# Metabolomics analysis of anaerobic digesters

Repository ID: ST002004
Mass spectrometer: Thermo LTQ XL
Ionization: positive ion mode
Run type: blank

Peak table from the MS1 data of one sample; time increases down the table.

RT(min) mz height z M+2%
18.37 286.107 1.7e4 - -
18.37 241.528 1.2e4 - -
18.37 158.153 6.9e3 - -
18.37 256.952 5.3e3 - -
18.39 372.347 8.3e3 - -
18.40 288.117 1.2e4 - -
18.40 274.274 7.3e3 - -
18.42 267.172 7.9e3 - -
18.43 546.399 9.0e3 - -
18.43 202.027 8.9e3 - -
18.43 109.075 7.3e3 - -
18.43 163.132 6.1e3 - -
18.45 98.975 1.8e4 - -
18.45 151.096 1.3e4 - -
18.45 181.979 8.5e3 - -
18.45 107.055 7.1e3 - -
18.46 377.006 6.5e3 - -
18.48 114.091 2.0e4 - -
18.48 166.116 7.5e3 - -
18.49 81.987 3.7e4 - -
18.49 112.895 2.7e4 - -
18.49 164.140 1.5e4 - -
18.51 480.279 8.9e3 - -
18.52 200.042 6.3e3 - -
18.54 77.071 1.9e4 - -
18.54 255.989 9.5e3 - -
18.55 165.109 2.6e5 - -
18.55 183.047 2.0e4 - -
18.55 325.073 1.9e4 - -
18.55 200.027 1.5e4 - -
18.55 200.019 1.4e4 - -
18.55 222.005 8.5e3 - -
18.55 146.100 7.7e3 - -
18.55 503.376 7.5e3 - -
18.57 286.108 1.4e4 - -
18.57 546.399 8.1e3 - -
18.60 195.122 6.8e3 - -
18.60 237.944 6.8e3 - -
18.63 193.143 1.4e4 - -
18.63 111.091 5.0e3 - -
18.64 104.107 1.1e4 - -
18.64 158.986 8.7e3 - -
18.67 170.128 1.7e4 - -
18.67 143.994 6.5e3 - -
18.69 79.990 9.8e3 - -
18.69 191.022 7.9e3 - -
18.69 223.989 7.2e3 - -
18.70 287.116 9.2e4 - -
18.70 118.086 2.0e4 - -
18.70 225.002 1.1e4 - -
18.72 218.033 1.1e5 - -
18.72 268.103 1.2e4 - -
18.72 172.152 7.4e3 - -
18.72 195.122 7.1e3 - -
18.72 90.525 6.7e3 - -
18.72 182.947 6.6e3 - -
18.73 321.130 1.2e4 - -
18.73 480.280 1.0e4 - -
18.75 158.996 1.1e5 - -
18.75 243.287 1.1e4 - -
18.75 567.328 1.1e4 - -
18.75 307.488 7.9e3 - -
18.76 391.284 1.5e4 - -
18.76 286.106 1.4e4 - -
18.76 60.057 1.1e4 - -
18.76 274.274 1.1e4 - -
18.76 82.970 1.1e4 - -
18.76 411.321 1.0e4 - -
18.76 158.001 6.4e3 - -
18.76 220.021 6.4e3 - -
18.76 163.132 6.3e3 - -
18.77 140.001 3.2e5 - -
18.77 112.896 1.9e4 - -
18.77 98.975 1.5e4 - -
18.77 267.172 8.5e3 - -
18.77 338.967 7.9e3 - -
18.77 75.099 6.5e3 - -
18.79 104.107 1.5e4 - -
18.79 378.321 8.4e3 - -
18.79 330.336 8.3e3 - -
18.79 370.331 7.2e3 - -
18.79 202.018 7.0e3 - -
18.80 120.966 1.5e4 - -
18.80 79.990 8.7e3 - -
18.82 184.045 9.2e3 - -
18.83 268.096 2.2e4 - -
18.85 240.999 7.2e3 - -
18.87 164.106 5.5e4 - -
18.87 241.528 1.1e4 - -
18.87 406.202 8.7e3 - -
18.88 64.015 1.4e5 - -
18.88 166.114 1.4e4 - -
18.88 365.157 1.1e4 - -
18.88 212.087 7.2e3 - -
18.88 77.004 5.0e3 - -
18.89 181.028 3.5e5 - -
18.89 158.996 8.5e4 - -
18.89 114.091 1.7e4 - -
18.89 218.996 1.5e4 - -
18.91 287.116 9.9e4 - -
